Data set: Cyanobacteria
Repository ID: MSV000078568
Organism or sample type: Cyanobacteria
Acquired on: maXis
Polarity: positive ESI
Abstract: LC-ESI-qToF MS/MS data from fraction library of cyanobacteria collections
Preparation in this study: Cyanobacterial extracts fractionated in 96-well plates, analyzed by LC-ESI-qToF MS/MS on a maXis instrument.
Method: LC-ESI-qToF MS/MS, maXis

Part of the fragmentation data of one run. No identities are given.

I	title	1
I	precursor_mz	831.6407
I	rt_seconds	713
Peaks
1. 719.8161 | 100
2. 589.6088 | 45
3. 720.8096 | 36
4. 829.0886 | 30
5. 607.6446 | 29
6. 146.1885 | 28
7. 159.0410 | 27
8. 702.8015 | 27
9. 477.4379 | 25
10. 721.8111 | 24
11. 391.4664 | 23
12. 701.8018 | 22
13. 513.0455 | 21
14. 227.0614 | 20
15. 713.4668 | 20
16. 499.1470 | 19
17. 589.6570 | 18
18. 187.1609 | 18
//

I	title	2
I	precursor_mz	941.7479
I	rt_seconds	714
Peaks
1. 227.0058 | 100
2. 277.2472 | 49
3. 567.0271 | 35
4. 374.2500 | 33
5. 431.0153 | 30
6. 881.8837 | 29
7. 828.7507 | 27
8. 277.2115 | 26
9. 880.8888 | 24
10. 939.8904 | 24
11. 363.0107 | 24
12. 158.9971 | 22
13. 635.0244 | 21
14. 375.2447 | 18
15. 829.7884 | 17
16. 874.8713 | 17
17. 876.8530 | 17
18. 285.2515 | 17
//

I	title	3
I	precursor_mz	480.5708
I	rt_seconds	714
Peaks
1. 256.3205 | 100
2. 318.3490 | 59
3. 477.4221 | 52
4. 242.7875 | 49
5. 238.2189 | 46
6. 466.1037 | 46
7. 284.3546 | 41
8. 337.6989 | 41
9. 277.9731 | 40
10. 123.1315 | 38
11. 227.0174 | 38
12. 243.9799 | 38
//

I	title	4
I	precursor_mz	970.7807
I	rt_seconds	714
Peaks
1. 351.1899 | 100
2. 914.8885 | 99
3. 333.1721 | 85
4. 305.2422 | 75
5. 227.0057 | 71
6. 861.7579 | 63
7. 913.8919 | 62
8. 295.0070 | 58
9. 289.1811 | 54
10. 703.0287 | 51
11. 305.2050 | 50
12. 363.0065 | 48
13. 862.7996 | 46
14. 839.0438 | 45
15. 400.2733 | 43
16. 418.2910 | 41
17. 968.9391 | 40
18. 499.0112 | 39
//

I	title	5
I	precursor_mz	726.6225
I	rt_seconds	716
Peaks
1. 685.6028 | 100
2. 686.6052 | 42
3. 687.6079 | 14
4. 688.6135 | 3
5. 685.5040 | 2
6. 685.7167 | 1
7. 703.6198 | 1
//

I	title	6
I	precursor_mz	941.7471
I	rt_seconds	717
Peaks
1. 227.0604 | 100
2. 431.1291 | 53
3. 277.3108 | 46
4. 829.9814 | 45
5. 328.3031 | 38
6. 374.3472 | 37
7. 277.2751 | 36
8. 538.5071 | 36
9. 635.1845 | 34
10. 456.4303 | 32
11. 883.0937 | 31
12. 510.4440 | 29
13. 940.1974 | 29
14. 328.3391 | 28
15. 217.2343 | 27
16. 882.0963 | 27
17. 421.2812 | 27
18. 363.0955 | 26
//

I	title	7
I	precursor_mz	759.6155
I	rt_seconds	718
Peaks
1. 647.7121 | 100
2. 648.7144 | 45
3. 535.5408 | 38
4. 423.3706 | 10
5. 536.5432 | 9
6. 649.7203 | 9
7. 756.9003 | 8
8. 227.0415 | 8
9. 685.7175 | 8
10. 650.7190 | 7
11. 757.9267 | 6
12. 517.5308 | 6
13. 424.3743 | 5
14. 518.5240 | 5
15. 496.5362 | 5
//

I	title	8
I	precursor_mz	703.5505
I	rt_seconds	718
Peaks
1. 591.6251 | 100
2. 227.0418 | 75
3. 431.0858 | 61
4. 479.4600 | 55
5. 663.7214 | 42
6. 592.6305 | 38
7. 499.1043 | 29
8. 480.4691 | 26
9. 159.0285 | 26
10. 363.0719 | 25
11. 495.4693 | 25
12. 461.4449 | 23
13. 701.6893 | 22
14. 567.1180 | 18
15. 462.4286 | 18
16. 593.6356 | 15
17. 535.5383 | 15
18. 700.8702 | 13
//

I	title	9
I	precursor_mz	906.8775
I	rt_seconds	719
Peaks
1. 227.0421 | 100
2. 903.9866 | 53
3. 904.9809 | 50
4. 635.1356 | 32
5. 363.0703 | 31
6. 431.0882 | 25
7. 771.1589 | 20
8. 703.1474 | 19
9. 904.0735 | 18
10. 839.8275 | 15
11. 839.8455 | 15
12. 499.0924 | 13
13. 636.1705 | 13
14. 581.4503 | 12
15. 546.4579 | 12
16. 243.0386 | 12
17. 843.9778 | 12
18. 840.8335 | 12
//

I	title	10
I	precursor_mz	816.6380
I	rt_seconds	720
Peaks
1. 604.6496 | 100
2. 227.0273 | 87
3. 605.6836 | 60
4. 704.7067 | 59
5. 686.6733 | 48
6. 814.0090 | 47
7. 550.5897 | 41
8. 814.8981 | 41
9. 150.1726 | 41
10. 159.0162 | 39
11. 704.6964 | 39
12. 415.5045 | 38
13. 235.1384 | 36
14. 595.1377 | 36
15. 448.0444 | 36
16. 243.0019 | 35
17. 551.5992 | 35
18. 705.6841 | 35
//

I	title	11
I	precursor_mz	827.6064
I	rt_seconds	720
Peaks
1. 759.8242 | 100
2. 760.8266 | 34
3. 761.8284 | 24
4. 825.8865 | 19
5. 607.5491 | 11
6. 537.7414 | 10
7. 701.6939 | 10
8. 391.4013 | 9
9. 160.0230 | 9
10. 227.0231 | 9
11. 625.0389 | 9
12. 648.6632 | 8
13. 161.1608 | 8
14. 826.0202 | 8
15. 535.5027 | 7
16. 480.4933 | 7
17. 406.3127 | 7
18. 646.7936 | 7
//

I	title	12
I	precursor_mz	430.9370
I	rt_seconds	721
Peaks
1. 227.0265 | 100
2. 159.0163 | 13
3. 228.0309 | 11
4. 363.0411 | 7
5. 91.0048 | 6
6. 231.1543 | 5
7. 250.2454 | 5
8. 297.0916 | 5
9. 140.0411 | 4
10. 365.1305 | 4
11. 360.2591 | 4
12. 160.0203 | 4
13. 226.8947 | 4
14. 358.2933 | 4
15. 147.1682 | 4
16. 213.1139 | 3
17. 78.0269 | 3
18. 159.0605 | 3
//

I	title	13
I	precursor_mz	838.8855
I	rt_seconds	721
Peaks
1. 227.0255 | 100
2. 567.0751 | 38
3. 703.0933 | 22
4. 431.0479 | 21
5. 771.0993 | 16
6. 363.0455 | 10
7. 549.5734 | 10
8. 211.1412 | 10
9. 181.1102 | 9
10. 824.9650 | 9
11. 455.6518 | 9
12. 835.8683 | 9
13. 159.0118 | 9
14. 750.5724 | 9
15. 262.1610 | 8
16. 704.7410 | 8
17. 182.0033 | 8
18. 583.4578 | 8
//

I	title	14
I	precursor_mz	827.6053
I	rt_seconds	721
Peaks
1. 759.8245 | 100
2. 760.8301 | 51
3. 227.0276 | 27
4. 647.6667 | 24
5. 761.8305 | 20
6. 648.6675 | 20
7. 720.6954 | 11
8. 719.7037 | 11
9. 607.5511 | 10
10. 240.2333 | 10
11. 512.5011 | 9
12. 159.0212 | 9
13. 590.5300 | 9
14. 363.0489 | 8
15. 825.7599 | 8
16. 823.8031 | 8
17. 122.1312 | 8
18. 762.8253 | 8
//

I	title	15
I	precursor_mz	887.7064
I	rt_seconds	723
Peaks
1. 885.7983 | 100
2. 884.7672 | 53
3. 775.6695 | 43
4. 226.9877 | 43
5. 362.9782 | 28
6. 887.6982 | 28
7. 227.9978 | 28
8. 776.6539 | 25
9. 374.2247 | 24
10. 146.1431 | 24
11. 430.9811 | 24
12. 158.9860 | 21
13. 777.7123 | 19
14. 592.3550 | 19
15. 294.9799 | 18
16. 320.9229 | 18
17. 568.9999 | 17
18. 543.3022 | 16
//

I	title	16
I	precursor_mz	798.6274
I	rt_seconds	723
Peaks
1. 430.9886 | 100
2. 136.1337 | 53
3. 226.9866 | 50
4. 686.5616 | 49
5. 503.2511 | 36
6. 687.5961 | 35
7. 698.5455 | 33
8. 498.9906 | 33
9. 439.2237 | 32
10. 615.4825 | 31
11. 488.9452 | 29
12. 466.8942 | 28
13. 228.0001 | 28
14. 331.2380 | 27
15. 505.3206 | 27
16. 465.2957 | 27
17. 660.9135 | 26
18. 634.9966 | 25
//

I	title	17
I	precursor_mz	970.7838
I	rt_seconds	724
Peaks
1. 226.9886 | 100
2. 913.8269 | 61
3. 351.1641 | 58
4. 430.9811 | 56
5. 362.9848 | 52
6. 838.9827 | 50
7. 914.8297 | 49
8. 333.1563 | 46
9. 912.8350 | 33
10. 861.7021 | 32
11. 968.8624 | 32
12. 418.2618 | 29
13. 431.9871 | 28
14. 305.1527 | 27
15. 967.9661 | 27
16. 685.5496 | 25
17. 837.6057 | 25
18. 305.2289 | 25
//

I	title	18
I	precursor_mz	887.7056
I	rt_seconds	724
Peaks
1. 885.6448 | 100
2. 775.5151 | 41
3. 146.1164 | 28
4. 884.6089 | 26
5. 375.1594 | 25
6. 609.2750 | 24
7. 776.5169 | 24
8. 632.3860 | 21
9. 773.5325 | 21
10. 420.9094 | 20
11. 328.1474 | 19
12. 177.0919 | 19
13. 430.9098 | 19
14. 438.1669 | 18
15. 591.2552 | 17
16. 816.5927 | 17
17. 884.8159 | 17
18. 319.1392 | 17
//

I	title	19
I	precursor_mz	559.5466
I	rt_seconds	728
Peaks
1. 557.4611 | 100
2. 526.9521 | 86
3. 355.0527 | 82
4. 382.3324 | 78
5. 556.5435 | 75
6. 201.0779 | 74
7. 330.8963 | 74
8. 521.8426 | 72
9. 269.2606 | 71
10. 502.9383 | 71
11. 281.2037 | 69
12. 545.5496 | 68
13. 218.9566 | 65
14. 285.1896 | 65
15. 400.8193 | 65
16. 172.8664 | 63
17. 362.9990 | 63
18. 524.9481 | 63
//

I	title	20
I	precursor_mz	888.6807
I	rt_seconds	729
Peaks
1. 632.3838 | 100
2. 885.6488 | 49
3. 633.3894 | 46
4. 886.6581 | 39
5. 226.9517 | 25
6. 505.2914 | 19
7. 773.5118 | 16
8. 884.6132 | 14
9. 776.5363 | 12
10. 156.9408 | 12
11. 634.3842 | 11
12. 774.5222 | 11
13. 775.5244 | 11
14. 618.3804 | 11
15. 661.2709 | 11
16. 481.0617 | 11
17. 487.2804 | 11
18. 360.1720 | 10
//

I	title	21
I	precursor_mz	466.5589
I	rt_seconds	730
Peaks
1. 464.5093 | 100
2. 242.2794 | 72
3. 359.2089 | 50
4. 350.0379 | 47
5. 288.8030 | 45
6. 410.9315 | 44
7. 226.9502 | 42
8. 284.9937 | 42
9. 268.3082 | 41
10. 323.2151 | 39
11. 327.2062 | 38
12. 270.3005 | 36
13. 282.0346 | 35
14. 464.3802 | 35
15. 360.6891 | 34
16. 400.2857 | 34
//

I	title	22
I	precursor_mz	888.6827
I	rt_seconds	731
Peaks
1. 632.3831 | 100
2. 633.3864 | 37
3. 226.9468 | 37
4. 885.6512 | 37
5. 886.6523 | 28
6. 773.5139 | 16
7. 775.5223 | 13
8. 634.3802 | 12
9. 409.2545 | 10
10. 884.6257 | 10
11. 158.9642 | 10
12. 362.9207 | 10
13. 663.4280 | 10
14. 498.9092 | 9
15. 609.2574 | 9
16. 300.1590 | 8
17. 494.5664 | 8
18. 179.1073 | 8
//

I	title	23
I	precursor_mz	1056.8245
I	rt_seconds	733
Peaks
1. 243.9377 | 100
2. 377.1199 | 100
3. 1054.7523 | 97
4. 395.1319 | 96
5. 1000.7177 | 95
6. 1053.7271 | 93
7. 566.8852 | 87
8. 888.5800 | 84
9. 944.6233 | 83
10. 283.0996 | 77
11. 410.1950 | 72
12. 759.5602 | 72
13. 273.2051 | 69
14. 310.1794 | 69
15. 313.1026 | 69
16. 145.0647 | 68
17. 331.1260 | 67
18. 999.7043 | 67
//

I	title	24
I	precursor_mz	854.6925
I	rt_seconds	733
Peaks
1. 742.5224 | 100
2. 743.5233 | 56
3. 226.9506 | 51
4. 566.8967 | 42
5. 630.4054 | 36
6. 631.4026 | 24
7. 146.1158 | 22
8. 518.2625 | 21
9. 504.4206 | 21
10. 158.9664 | 21
11. 718.8214 | 20
12. 851.7437 | 20
13. 841.5457 | 19
14. 271.0172 | 19
15. 362.9374 | 18
16. 518.3908 | 18
17. 297.1830 | 17
18. 653.3957 | 16
//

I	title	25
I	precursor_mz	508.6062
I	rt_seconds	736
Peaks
1. 506.5701 | 100
2. 270.3156 | 93
3. 226.9522 | 71
4. 505.5347 | 65
5. 485.3379 | 54
6. 371.1757 | 50
7. 158.9700 | 48
8. 437.2436 | 48
9. 506.7958 | 48
10. 505.9180 | 47
11. 247.0775 | 45
12. 356.3874 | 45
13. 506.5363 | 45
14. 257.2983 | 44
15. 485.9300 | 43
16. 362.9221 | 42
17. 369.9920 | 42
18. 271.3271 | 41
//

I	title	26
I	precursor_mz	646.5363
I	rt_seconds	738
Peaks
1. 390.2594 | 100
2. 346.2717 | 41
3. 391.2610 | 23
4. 347.2741 | 17
5. 644.5956 | 14
6. 392.2636 | 13
7. 372.2507 | 9
8. 643.8986 | 8
9. 158.9706 | 7
10. 207.1001 | 7
11. 137.1289 | 7
12. 298.0938 | 7
13. 348.2758 | 6
14. 136.0375 | 6
15. 268.3184 | 6
16. 219.0745 | 6
17. 226.9529 | 6
18. 487.4913 | 6
//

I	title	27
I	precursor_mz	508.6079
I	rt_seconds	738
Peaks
1. 506.5454 | 100
2. 506.5159 | 54
3. 492.5067 | 49
4. 356.0480 | 46
5. 430.9226 | 43
6. 284.3260 | 42
7. 464.5253 | 41
8. 97.1012 | 38
9. 226.9471 | 38
10. 494.4989 | 38
11. 505.4507 | 37
12. 489.8187 | 37
13. 123.1149 | 36
14. 442.0787 | 36
15. 181.0547 | 34
16. 256.2609 | 34
17. 256.3055 | 33
18. 505.8177 | 33
//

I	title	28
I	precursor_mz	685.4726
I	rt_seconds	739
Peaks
1. 226.9512 | 100
2. 683.6285 | 94
3. 620.4258 | 73
4. 430.9209 | 70
5. 362.9196 | 63
6. 683.5726 | 62
7. 603.8906 | 53
8. 683.4679 | 50
9. 186.1190 | 49
10. 324.2973 | 46
11. 647.9302 | 46
12. 218.0800 | 43
13. 200.9520 | 41
14. 683.1754 | 41
15. 554.9777 | 41
16. 573.1376 | 41
17. 235.1150 | 39
18. 227.9560 | 38
//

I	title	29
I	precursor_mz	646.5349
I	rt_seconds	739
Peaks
1. 390.2605 | 100
2. 346.2674 | 42
3. 391.2641 | 37
4. 372.2463 | 19
5. 392.2594 | 14
6. 347.2708 | 12
7. 370.2512 | 12
8. 346.3102 | 11
9. 572.2993 | 11
10. 373.2555 | 10
11. 642.7983 | 9
12. 136.0343 | 9
13. 515.2931 | 8
14. 226.9459 | 8
15. 605.8730 | 8
16. 449.9008 | 8
17. 267.1299 | 8
18. 278.1150 | 8
//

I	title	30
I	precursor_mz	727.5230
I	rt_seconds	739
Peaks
1. 685.4344 | 100
2. 686.4339 | 63
3. 687.4359 | 18
4. 158.9644 | 7
5. 703.4366 | 6
6. 669.5677 | 5
7. 194.0930 | 5
8. 688.4454 | 5
9. 686.3367 | 5
10. 558.4856 | 4
11. 606.6816 | 4
12. 361.1247 | 4
13. 681.5378 | 4
14. 723.4769 | 4
15. 725.5435 | 4
16. 684.2996 | 4
17. 90.9781 | 3
18. 567.5148 | 3
//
